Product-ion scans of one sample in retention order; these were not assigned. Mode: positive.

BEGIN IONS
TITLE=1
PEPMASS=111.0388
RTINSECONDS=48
87.0053 35
88.0265 26
97.0269 27
99.0143 100
111.0399 17
END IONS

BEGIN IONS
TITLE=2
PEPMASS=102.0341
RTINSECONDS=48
79.0167 55
88.0245 100
97.0306 60
100.0339 68
END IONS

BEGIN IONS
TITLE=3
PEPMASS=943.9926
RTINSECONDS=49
459.8899 24
463.4865 12
576.9813 21
610.1399 21
622.7952 21
635.2898 7
661.8014 23
682.0161 22
703.7895 19
786.9929 7
804.8950 24
844.5988 14
846.8939 26
885.4832 11
927.5579 8
943.9922 100
END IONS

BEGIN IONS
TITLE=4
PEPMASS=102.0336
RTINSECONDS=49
79.0167 92
88.0193 44
97.0286 100
END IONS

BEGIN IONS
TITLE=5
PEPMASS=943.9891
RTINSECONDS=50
203.0329 16
279.0827 18
383.9662 18
487.7018 13
493.8321 7
554.9343 13
655.8671 14
667.9526 11
689.7944 10
708.6974 16
731.8195 15
756.2034 7
780.7703 12
793.4866 14
823.8826 12
833.0491 13
839.9141 9
846.6105 13
854.7278 11
902.0705 11
922.0082 12
943.9906 100
END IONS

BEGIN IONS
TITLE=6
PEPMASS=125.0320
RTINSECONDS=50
124.0885 38
125.0305 100
125.0826 39
END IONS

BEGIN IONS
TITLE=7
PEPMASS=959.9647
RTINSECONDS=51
161.0162 57
248.9107 60
303.0356 36
350.8839 40
374.2782 5
375.0170 36
535.7991 25
571.0424 41
625.9001 29
627.8563 26
656.1323 22
662.0371 36
664.8995 25
729.8260 42
734.1396 18
809.9398 36
825.9443 35
959.9573 100
END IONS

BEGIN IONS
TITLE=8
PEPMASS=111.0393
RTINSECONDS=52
79.0203 22
87.0030 28
88.0238 38
91.0248 5
93.0329 27
96.0120 31
97.0268 29
99.0088 100
END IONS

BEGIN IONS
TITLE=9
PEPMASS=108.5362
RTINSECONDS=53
89.5063 23
89.9639 19
90.5285 33
97.5120 34
98.5116 100
END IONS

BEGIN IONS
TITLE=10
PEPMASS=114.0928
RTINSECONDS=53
85.0695 29
92.0442 26
114.0919 100
END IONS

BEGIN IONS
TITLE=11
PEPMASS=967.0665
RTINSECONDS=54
114.0961 32
195.0069 56
229.9323 35
545.9609 33
566.9878 39
624.6075 41
634.1481 35
637.3009 48
662.9682 24
678.0247 26
680.5687 32
695.8173 21
736.8943 32
769.9818 38
780.2207 31
789.9912 45
801.0027 38
880.6807 36
903.8629 38
922.0156 100
923.0652 27
923.9965 38
END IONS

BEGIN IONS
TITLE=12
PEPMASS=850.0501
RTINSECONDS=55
159.0495 26
236.9605 24
307.9031 29
318.6982 18
319.9309 17
450.9597 20
451.9396 29
455.2972 18
459.7194 16
478.1216 15
523.9651 35
544.0069 37
551.1475 16
586.9322 18
675.9605 15
687.8639 15
694.8787 17
778.7052 21
804.3197 17
807.9975 100
808.9977 39
850.0447 15
END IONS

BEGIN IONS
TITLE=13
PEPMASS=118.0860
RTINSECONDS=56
91.0551 25
118.0873 100
END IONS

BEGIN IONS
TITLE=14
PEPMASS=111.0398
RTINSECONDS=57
79.0167 73
87.0074 87
97.0283 86
99.0126 100
END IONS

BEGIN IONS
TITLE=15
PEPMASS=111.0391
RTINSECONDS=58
79.0309 37
87.0028 100
96.0092 48
97.0295 86
99.0146 47
109.0194 45
END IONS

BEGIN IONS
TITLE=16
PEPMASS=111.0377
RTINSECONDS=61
79.0220 68
87.0056 100
88.0284 37
90.8655 14
91.0247 58
96.0033 25
97.0287 57
99.0148 59
100.0319 60
105.0155 58
108.0170 58
111.0379 58
END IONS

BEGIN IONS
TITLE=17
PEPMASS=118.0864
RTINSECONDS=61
117.0560 52
117.9050 6
117.9784 18
118.0857 100
118.1163 14
END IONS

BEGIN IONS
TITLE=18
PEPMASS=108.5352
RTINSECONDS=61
87.0037 84
90.9508 55
96.0083 100
END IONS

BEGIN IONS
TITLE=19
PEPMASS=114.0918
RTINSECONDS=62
83.0409 38
96.0793 28
114.0934 100
END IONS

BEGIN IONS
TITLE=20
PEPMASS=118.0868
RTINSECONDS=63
100.0220 26
118.0853 100
END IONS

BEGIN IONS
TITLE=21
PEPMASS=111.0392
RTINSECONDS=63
79.0175 79
87.0056 21
99.0145 100
99.9186 19
111.0378 88
END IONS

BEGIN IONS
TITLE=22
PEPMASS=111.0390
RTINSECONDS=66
79.0149 84
85.0456 83
87.0037 72
87.9948 63
88.0228 82
96.0091 71
99.0116 100
101.0085 71
106.0345 68
108.0170 63
109.0671 21
111.0378 82
END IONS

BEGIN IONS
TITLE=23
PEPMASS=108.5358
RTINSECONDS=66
87.0056 94
90.9489 100
91.9488 76
96.0130 92
END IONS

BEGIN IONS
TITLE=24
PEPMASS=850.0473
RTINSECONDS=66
239.0798 30
245.9430 29
246.9135 23
262.9147 23
299.9220 27
359.9833 32
487.8510 25
523.9469 18
530.1354 35
631.1827 19
655.9637 35
672.0227 23
675.9813 24
683.7356 18
694.0038 21
712.8703 24
789.9849 19
793.4305 26
808.0062 100
809.0047 30
848.2192 20
850.0577 24
END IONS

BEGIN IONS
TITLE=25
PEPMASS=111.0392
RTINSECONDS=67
88.0228 80
97.0267 72
99.0147 100
105.0134 95
END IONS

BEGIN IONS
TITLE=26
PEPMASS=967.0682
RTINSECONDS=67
268.1268 26
297.9320 16
329.9862 22
433.9458 22
466.0451 39
515.9599 15
565.9704 22
566.4955 22
694.8055 19
722.8126 18
726.1409 42
741.4396 18
748.9829 30
749.9789 17
765.9985 38
778.3615 25
808.0305 25
820.0698 28
847.0040 18
922.0054 100
922.1197 22
923.0145 16
END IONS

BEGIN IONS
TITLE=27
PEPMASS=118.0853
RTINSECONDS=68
98.9829 28
118.0874 100
END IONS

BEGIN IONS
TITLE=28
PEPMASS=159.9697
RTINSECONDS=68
97.9728 40
113.9624 22
118.9412 16
125.9847 17
131.9817 37
137.9855 23
141.9555 18
142.0976 28
159.9672 100
END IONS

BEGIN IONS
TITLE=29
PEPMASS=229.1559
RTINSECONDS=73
105.9362 50
118.0881 87
121.8839 51
128.9517 56
137.9668 35
148.1078 40
149.0602 38
177.9812 49
183.1139 100
183.1420 76
202.1528 43
210.1761 38
211.0416 69
212.1723 37
214.0849 27
END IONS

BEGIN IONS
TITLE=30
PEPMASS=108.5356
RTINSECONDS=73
90.7385 39
98.5100 100
99.0105 52
END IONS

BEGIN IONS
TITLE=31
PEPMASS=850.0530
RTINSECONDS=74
227.9289 33
230.9280 23
231.9653 15
247.9548 11
299.9219 27
380.9725 3
471.0062 19
475.0271 19
477.1526 25
501.9449 27
526.8995 30
556.7291 19
617.1917 15
692.7106 25
701.2337 24
801.9589 24
807.9992 100
809.0013 31
812.7136 14
850.0502 24
END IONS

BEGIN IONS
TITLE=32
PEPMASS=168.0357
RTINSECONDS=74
82.0709 91
107.0687 56
122.0200 81
125.0558 100
126.0337 99
127.9603 54
130.9664 64
141.1276 53
148.9755 62
149.0602 56
151.0741 68
151.0958 60
END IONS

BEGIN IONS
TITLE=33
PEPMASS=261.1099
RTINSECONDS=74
126.9369 9
170.0930 91
207.1351 76
208.0258 64
225.1463 52
243.9672 100
261.1092 51
END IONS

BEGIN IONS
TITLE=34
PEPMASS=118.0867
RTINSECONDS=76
99.5315 29
118.0861 100
END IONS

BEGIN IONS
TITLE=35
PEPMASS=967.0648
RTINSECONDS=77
165.9216 34
188.0658 44
192.0809 28
316.0742 31
408.9922 45
441.8751 29
575.0389 30
621.0656 24
630.8687 31
661.9043 26
670.7768 28
670.9725 32
677.9927 36
688.6156 28
719.0875 25
788.7402 36
790.0080 38
833.7098 25
847.5602 34
921.5926 38
922.0069 81
923.0247 100
END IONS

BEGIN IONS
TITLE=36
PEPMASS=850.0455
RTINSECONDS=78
236.9576 23
256.9694 32
337.0986 23
337.9422 12
409.9454 22
438.9461 26
484.9357 20
544.0303 30
627.9856 15
644.7752 23
653.1870 20
675.0153 24
675.9630 21
679.0759 20
695.9589 15
717.1000 13
735.9934 27
746.0751 15
799.7148 26
807.9919 100
808.9982 24
850.0345 40
END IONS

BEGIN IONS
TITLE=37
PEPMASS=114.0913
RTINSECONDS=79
85.5726 5
88.3794 38
93.8900 32
114.0938 100
END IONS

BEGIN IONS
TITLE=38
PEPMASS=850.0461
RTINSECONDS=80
176.0030 38
221.9541 21
227.0745 31
258.9681 29
298.9176 27
319.9451 22
339.9368 34
411.8029 19
459.9837 24
543.9467 23
583.9693 26
635.9715 20
675.9684 30
675.9996 34
695.9587 27
706.6985 38
757.7075 24
808.0082 100
808.0961 25
809.0038 31
850.0425 59
850.0508 31
END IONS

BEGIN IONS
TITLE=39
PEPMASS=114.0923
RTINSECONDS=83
113.0199 39
114.0557 36
114.0921 100
114.1301 34
END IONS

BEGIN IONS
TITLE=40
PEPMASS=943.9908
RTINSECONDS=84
191.0407 18
335.1195 17
395.4883 17
441.8747 13
476.1806 17
482.0898 15
485.8596 12
502.8853 14
558.1421 12
561.2603 9
702.5507 5
719.9240 6
720.7457 6
742.9777 13
764.1069 10
768.6086 19
859.6110 17
875.1848 16
884.7498 9
939.5845 8
942.2493 17
943.9858 100
END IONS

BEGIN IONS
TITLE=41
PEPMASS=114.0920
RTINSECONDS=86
87.0427 33
114.0920 100
END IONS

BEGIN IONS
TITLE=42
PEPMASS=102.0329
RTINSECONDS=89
97.0287 100
97.0542 39
97.0875 21
97.1110 28
END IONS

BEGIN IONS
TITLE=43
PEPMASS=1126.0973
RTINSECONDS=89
188.0730 42
188.8928 42
189.0677 28
197.1979 42
205.0946 100
206.1009 32
209.0769 31
316.1307 25
411.9324 28
442.8451 27
647.0390 12
655.9797 26
658.9973 13
665.9150 10
676.0181 17
768.9951 22
789.9800 20
921.9980 63
922.0551 18
924.0626 15
924.8060 21
1011.9358 17
END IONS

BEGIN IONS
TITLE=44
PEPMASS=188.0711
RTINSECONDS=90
113.0602 42
117.0238 40
118.0628 42
127.9695 25
144.0815 48
146.0625 45
147.0647 23
165.9763 21
169.1379 33
188.0678 100
END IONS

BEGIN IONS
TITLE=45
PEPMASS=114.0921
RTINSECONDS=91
112.0751 18
114.0903 100
END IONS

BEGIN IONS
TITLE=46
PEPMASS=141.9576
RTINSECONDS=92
95.0493 69
99.0403 76
106.9659 97
107.0831 24
125.0290 100
END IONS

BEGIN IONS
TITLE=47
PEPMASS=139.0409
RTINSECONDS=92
84.9595 22
84.9833 7
96.0764 25
102.9705 100
116.9635 17
120.9758 24
139.0407 23
END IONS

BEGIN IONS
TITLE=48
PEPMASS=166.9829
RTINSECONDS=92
102.9740 39
116.9635 39
130.9624 36
133.0289 23
148.9680 26
149.0696 31
149.0991 51
151.0351 38
166.9853 100
END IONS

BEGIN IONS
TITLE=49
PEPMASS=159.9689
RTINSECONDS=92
79.8778 51
95.1017 87
102.0923 51
113.9626 47
118.9412 41
125.9824 49
141.9602 58
142.1142 45
159.9664 100
END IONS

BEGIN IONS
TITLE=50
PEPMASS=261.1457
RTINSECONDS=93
96.0385 77
130.0672 66
132.0997 70
163.0863 78
198.1313 70
214.9440 63
217.9711 100
221.0312 86
233.0083 60
242.9315 16
244.1096 85
244.9030 67
245.0275 22
254.9753 58
END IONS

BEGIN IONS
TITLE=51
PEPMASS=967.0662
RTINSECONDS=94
166.0215 46
277.9682 39
321.9255 21
438.0971 40
453.9412 39
454.7124 35
505.1574 26
539.8562 27
554.7240 25
615.8745 36
675.9663 28
690.8867 35
744.8163 40
786.1126 25
789.9756 35
814.0072 44
921.9998 100
922.7516 30
923.0334 25
924.0020 32
944.0266 26
962.9330 30
END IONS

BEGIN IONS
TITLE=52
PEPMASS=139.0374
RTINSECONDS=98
84.9595 83
88.0247 57
102.9743 100
114.9705 55
130.1646 60
139.0368 44
END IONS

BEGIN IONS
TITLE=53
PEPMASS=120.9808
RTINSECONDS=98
84.9602 96
88.8867 17
103.0588 100
119.0367 61
120.9836 91
END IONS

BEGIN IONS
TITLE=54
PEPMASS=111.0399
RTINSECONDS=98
86.9222 74
87.0016 73
89.0160 100
99.0086 98
END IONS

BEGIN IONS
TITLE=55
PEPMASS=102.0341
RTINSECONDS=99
88.0228 59
90.5247 55
99.5315 100
END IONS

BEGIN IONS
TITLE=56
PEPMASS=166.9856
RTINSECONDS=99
127.0400 95
149.0481 89
149.0870 88
151.0937 100
152.1635 14
166.9858 86
END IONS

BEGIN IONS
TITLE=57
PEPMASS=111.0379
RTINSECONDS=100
87.0056 39
88.0266 89
95.8846 50
97.0291 100
99.0116 66
105.0114 76
END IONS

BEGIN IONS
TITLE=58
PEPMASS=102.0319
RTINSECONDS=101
79.0170 84
88.0218 100
91.0266 78
96.9876 97
97.0248 95
100.0359 80
END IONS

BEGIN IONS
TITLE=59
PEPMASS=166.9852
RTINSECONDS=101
80.1090 77
87.0446 68
113.9666 53
122.1189 87
128.0167 41
130.9649 60
133.0794 70
139.1111 43
144.9628 43
148.0717 54
148.9826 92
149.0166 83
149.0555 89
150.0839 60
151.0936 61
154.0034 100
166.9885 57
END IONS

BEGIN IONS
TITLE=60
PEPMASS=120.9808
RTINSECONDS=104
79.0186 76
84.9586 84
88.0229 100
102.9701 79
111.0401 89
120.9793 75
END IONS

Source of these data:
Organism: Homo sapiens
MS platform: maXis
Study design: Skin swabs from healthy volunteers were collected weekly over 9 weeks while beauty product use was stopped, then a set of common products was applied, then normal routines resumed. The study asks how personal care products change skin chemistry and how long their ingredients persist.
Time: week 8.5
Material: skin swab, Face
Method: C18 positive ESI, maXis Q-TOF
Clinical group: healthy
Treatment: personal products resumed
Title: BP-Microbiome Skin samples 12 volunteers
